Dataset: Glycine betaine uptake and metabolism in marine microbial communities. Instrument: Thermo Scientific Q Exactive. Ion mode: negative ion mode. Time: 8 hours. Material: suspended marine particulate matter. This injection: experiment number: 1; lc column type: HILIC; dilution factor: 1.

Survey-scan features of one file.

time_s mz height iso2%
59 119.024 1.6e5 -
59 188.057 1.4e5 -
60 133.051 9.7e5 -
60 163.062 9.4e5 -
60 136.050 9.2e5 -
60 105.045 8.6e5 -
60 171.067 8.1e5 -
60 130.040 7.9e5 -
60 148.051 7.4e5 -
60 118.040 7.3e5 -
60 159.067 7.0e5 -
60 157.051 6.7e5 -
60 124.050 6.5e5 -
60 122.035 5.8e5 -
60 90.008 3.9e5 -
60 172.062 3.8e5 -
60 108.055 3.5e5 -
60 149.046 3.3e5 -
60 174.078 2.9e5 -
60 123.066 2.7e5 -
60 225.089 2.6e5 -
60 200.094 2.5e5 -
60 183.067 2.2e5 -
60 161.046 2.2e5 -
60 184.062 2.0e5 -
60 185.082 1.9e5 -
60 191.093 1.8e5 -
60 199.073 1.6e5 -
60 152.046 1.5e5 -
61 82.029 9.2e5 -
61 111.055 6.7e5 -
61 138.066 5.5e5 -
61 95.024 5.3e5 -
61 67.029 3.5e5 -
61 69.008 3.1e5 -
61 125.034 2.6e5 -
61 133.040 2.2e5 -
61 94.029 2.0e5 -
61 146.035 1.8e5 -
61 151.062 1.2e5 -
63 210.078 2.8e5 -
63 119.060 2.7e5 -
63 135.055 1.9e5 -
63 156.056 1.8e5 -
63 174.066 1.7e5 -
63 243.099 1.3e5 -
63 128.034 1.2e5 -
63 166.061 1.0e5 -
63 110.023 9.7e4 -
64 186.078 7.9e5 -
64 198.078 4.4e5 -
64 228.089 1.8e5 -
64 311.169 1.8e5 -
64 176.082 1.6e5 -
64 158.071 1.4e5 -
65 227.201 2.2e5 -
65 96.976 9.5e4 -
66 239.113 8.8e4 -
67 72.992 1.6e5 -
67 167.057 1.2e5 -
68 95.979 1.6e5 -
68 325.184 1.3e5 -
70 76.987 5.4e5 -
70 123.019 1.2e5 -
71 249.970 4.1e5 -
71 188.093 1.4e5 -
71 281.248 1.2e5 -
71 100.003 1.0e5 -
71 61.017 9.7e5 -
71 136.891 1.2e5 -
72 60.869 6.7e5 -
73 61.001 7.2e5 -
74 227.898 2.2e5 -
74 178.902 1.2e5 -
75 61.005 2.2e5 -
76 560.875 2.2e5 -
77 61.027 2.8e5 -
77 128.034 1.3e5 -
78 228.931 1.8e5 -
79 81.044 9.8e5 -
79 147.067 9.3e5 -
79 95.024 8.8e5 -
79 175.062 8.5e5 -
79 138.066 8.4e5 -
79 110.035 8.3e5 -
79 162.066 8.2e5 -
79 122.035 7.9e5 -
79 177.077 7.6e5 -
79 124.050 7.4e5 -
79 172.062 7.3e5 -
79 173.082 7.0e5 -
79 108.019 6.6e5 -
79 162.078 6.3e5 -
79 96.055 6.3e5 -
79 144.056 6.3e5 -
79 108.055 5.8e5 -
79 134.071 5.7e5 -
79 135.066 5.5e5 -
79 189.077 5.5e5 -
79 121.039 5.4e5 -
79 97.039 5.4e5 -
79 184.062 5.0e5 -
79 67.029 4.9e5 -
79 65.997 4.9e5 -
79 116.024 4.9e5 -
79 160.062 4.7e5 -
79 161.082 4.7e5 -
79 190.073 4.6e5 -
79 104.024 4.5e5 -
79 146.071 4.4e5 -
79 174.078 4.0e5 -
79 187.062 3.7e5 -
79 69.008 3.6e5 -
79 84.019 3.5e5 -
79 133.040 3.0e5 -
79 201.089 2.6e5 -
79 165.077 2.6e5 -
79 139.050 2.2e5 -
79 158.071 1.6e5 -
79 196.062 1.6e5 -
79 149.082 1.4e5 -
79 115.039 1.3e5 -
80 60.869 7.0e5 -
80 99.019 5.9e5 -
80 90.008 5.8e5 -
80 93.008 4.2e5 -
80 137.035 2.5e5 -
80 151.061 1.8e5 -
80 239.105 1.8e5 -
82 149.046 4.6e5 -
82 111.019 3.0e5 -
82 152.045 2.7e5 -
82 166.061 2.1e5 -
82 167.057 1.2e5 -
82 122.071 1.1e5 -
82 96.969 1.0e5 -
83 141.000 1.5e5 -
83 122.966 1.3e5 -
83 128.009 1.2e5 -
83 188.939 1.2e5 -
83 283.637 9.1e4 -
84 227.890 2.1e5 -
86 74.023 2.4e5 -
86 214.080 2.3e5 -
86 128.034 1.4e5 -
86 239.140 1.4e5 -
86 146.965 7.6e4 -
87 90.008 7.8e5 -
87 225.089 4.3e5 -
87 89.013 3.9e5 -
87 201.078 3.1e5 -
87 119.024 2.7e5 -
87 185.082 2.6e5 -
87 158.046 2.6e5 -
87 146.035 2.5e5 -
87 174.066 2.2e5 -
87 142.040 2.2e5 -
87 164.082 2.1e5 -
87 108.038 1.5e5 -
87 172.051 1.3e5 -
88 102.055 1.3e5 -
89 125.034 2.7e5 -
89 60.974 1.8e5 -
90 105.045 9.8e5 -
90 134.035 9.8e5 -
90 82.029 9.5e5 -
90 122.035 7.5e5 -
90 173.046 3.0e5 -
90 216.088 2.9e5 -
90 161.046 2.9e5 -
90 183.067 2.5e5 -
90 156.056 2.3e5 -
90 107.037 2.3e5 -
90 134.059 1.7e5 -
90 113.034 1.7e5 -
90 199.073 1.6e5 -
90 115.014 1.3e5 -
90 176.082 1.3e5 -
90 281.248 9.6e4 -
91 60.869 6.2e5 -
91 239.112 1.1e5 -
92 336.327 1.3e5 -
92 115.039 1.0e5 -
93 202.073 3.7e5 -
93 213.089 3.4e5 -
93 184.062 2.8e5 -
93 243.100 1.7e5 -
93 169.051 1.5e5 -
93 89.023 9.4e4 -
94 72.992 1.1e5 -
95 237.089 1.5e5 -
96 178.902 1.1e5 -
97 61.036 3.5e5 -
98 122.966 1.4e5 -
98 141.000 1.4e5 -
99 61.004 1.9e5 -
99 63.999 1.5e5 -
100 317.139 3.1e5 -
100 61.027 3.1e5 -
100 265.148 4.1e5 -
101 297.153 4.5e5 -
101 325.184 2.6e5 -
102 111.055 6.6e5 -
102 122.035 6.2e5 -
102 311.169 5.1e5 -
102 67.029 3.6e5 -
102 99.019 3.4e5 -
102 160.062 2.6e5 -
102 84.019 2.4e5 -
102 113.034 1.4e5 -
102 94.029 1.3e5 -
102 80.915 9.3e4 -
103 121.051 8.8e5 -
103 177.077 5.8e5 -
103 97.039 4.3e5 -
103 227.884 2.1e5 -
103 104.024 2.1e5 -
103 174.066 1.7e5 -
103 203.093 1.3e5 -
104 61.037 1.9e5 -
104 87.019 1.8e5 -
104 108.038 1.3e5 -
105 61.017 9.1e5 -
105 60.978 2.2e5 -
105 167.057 1.2e5 -
105 128.009 8.8e4 -
106 239.128 2.8e5 -
106 273.186 2.6e5 -
107 60.869 7.3e5 -
107 336.327 1.5e5 -
107 239.113 8.9e4 -
108 247.170 8.4e5 -
108 227.201 2.4e5 -
108 371.077 1.5e5 -
109 162.959 1.6e5 -
109 229.144 1.6e5 -
109 309.171 1.5e5 -
110 118.991 4.2e5 -
110 236.105 1.5e5 -
110 146.965 1.0e5 -
111 201.149 3.7e5 -
111 289.181 3.1e5 -
111 61.998 2.1e5 -
111 221.154 1.5e5 -
112 61.007 2.2e5 -
112 291.196 1.2e5 -
112 213.186 1.1e5 -
113 231.160 1.2e5 -
114 185.154 5.3e5 -
114 187.133 4.5e5 -
114 333.207 2.3e5 -
114 337.238 1.8e5 -
114 305.176 1.7e5 -
115 307.191 1.4e5 -
116 253.144 3.3e5 -
116 209.154 2.4e5 -
117 90.008 9.7e5 -
117 134.035 9.7e5 -
117 186.078 9.0e5 -
117 198.078 7.4e5 -
117 173.117 6.8e5 -
117 190.073 5.6e5 -
117 210.078 5.4e5 -
117 200.093 5.4e5 -
117 89.013 4.9e5 -
117 133.040 3.0e5 -
117 60.957 2.8e5 -
117 217.144 2.1e5 -
117 227.877 1.9e5 -
117 137.939 1.6e5 -
117 150.030 1.5e5 -
118 60.978 2.0e5 -
118 128.009 1.2e5 -
119 211.133 2.4e5 -
120 158.911 3.4e5 -
120 213.149 1.5e5 -
120 221.081 1.4e5 -
121 172.062 7.4e5 -
121 122.035 7.4e5 -
121 146.071 7.0e5 -
121 93.008 4.8e5 -
121 69.008 3.5e5 -
121 146.035 2.9e5 -
121 117.019 1.8e5 -
121 177.091 1.6e5 -
122 157.051 9.4e5 -
122 163.062 9.0e5 -
122 186.078 8.9e5 -
122 159.067 8.8e5 -
122 148.050 8.7e5 -
122 150.066 8.4e5 -
122 134.035 8.3e5 -
122 147.067 7.7e5 -
122 144.056 7.1e5 -
122 123.055 6.8e5 -
122 175.062 6.2e5 -
122 173.082 6.0e5 -
122 189.077 4.9e5 -
122 162.066 4.7e5 -
122 177.077 4.6e5 -
122 202.073 4.5e5 -
122 161.082 4.0e5 -
122 216.088 3.8e5 -
122 135.066 3.8e5 -
122 96.055 3.7e5 -
122 121.039 3.6e5 -
122 185.082 3.5e5 -
122 156.056 3.3e5 -
122 187.062 3.2e5 -
122 160.051 3.2e5 -
122 160.910 3.2e5 -
122 161.046 3.0e5 -
122 239.105 3.0e5 -
122 203.093 2.4e5 -
122 204.088 2.3e5 -
122 191.093 2.2e5 -
122 199.073 2.2e5 -
122 228.089 2.1e5 -
122 135.030 1.3e5 -
123 60.869 5.5e5 -
123 231.974 2.7e5 -
123 60.968 1.7e5 -
123 227.128 1.6e5 -
123 151.061 1.3e5 -
123 235.984 1.3e5 -
123 128.034 9.2e4 -
124 159.102 4.4e5 -
124 185.027 1.3e5 -
125 88.003 1.6e5 -
125 201.113 1.5e5 -
126 213.963 4.9e5 -
126 112.984 4.4e5 -
127 227.877 2.0e5 -
128 61.017 8.5e5 -
128 61.002 8.1e5 -
128 165.040 4.6e5 -
128 123.066 2.8e5 -
128 325.184 1.2e5 -
128 562.872 9.6e4 -
129 155.070 1.4e5 -
129 215.165 2.6e5 -
129 61.036 2.5e5 -
129 138.019 1.5e5 -
130 60.979 2.8e5 -
130 168.102 1.8e5 -
130 102.055 1.3e5 -
130 101.034 1.0e5 -
131 185.117 2.6e5 -
132 145.086 6.5e5 -
132 97.039 3.1e5 -
132 160.062 2.9e5 -
132 199.006 2.2e5 -
132 188.093 1.9e5 -
132 133.059 1.3e5 -
132 184.097 1.0e5 -
133 165.963 6.3e5 -
133 60.869 4.9e5 -
133 256.236 3.2e5 -
133 202.123 2.0e5 -
134 61.005 2.4e5 -
134 560.875 2.3e5 -
134 180.033 1.5e5 -
134 87.019 1.0e5 -
135 159.067 8.7e5 -
135 66.008 8.3e5 -
135 110.035 8.3e5 -
135 111.055 8.0e5 -
135 122.035 7.5e5 -
135 95.024 7.3e5 -
135 124.050 7.3e5 -
135 138.066 5.3e5 -
135 96.055 5.1e5 -
135 99.019 4.9e5 -
135 67.029 4.7e5 -
135 108.019 4.6e5 -
135 65.997 4.6e5 -
135 137.023 4.1e5 -
135 134.071 3.8e5 -
135 135.066 3.6e5 -
135 165.077 3.1e5 -
135 161.046 3.0e5 -
135 135.055 2.9e5 -
135 84.019 2.9e5 -
135 227.874 2.3e5 -
135 74.023 2.2e5 -
135 137.035 1.4e5 -
135 109.051 1.3e5 -
135 201.022 1.1e5 -
136 170.027 3.5e5 -
136 60.957 3.4e5 -
136 171.011 2.4e5 -
137 173.117 4.2e5 -
137 201.149 3.8e5 -
137 129.055 2.0e5 -
140 193.050 7.1e5 -
140 242.176 4.9e5 -
140 175.097 2.1e5 -
141 171.102 5.6e5 -
141 117.018 1.4e5 -
141 99.925 1.1e5 -
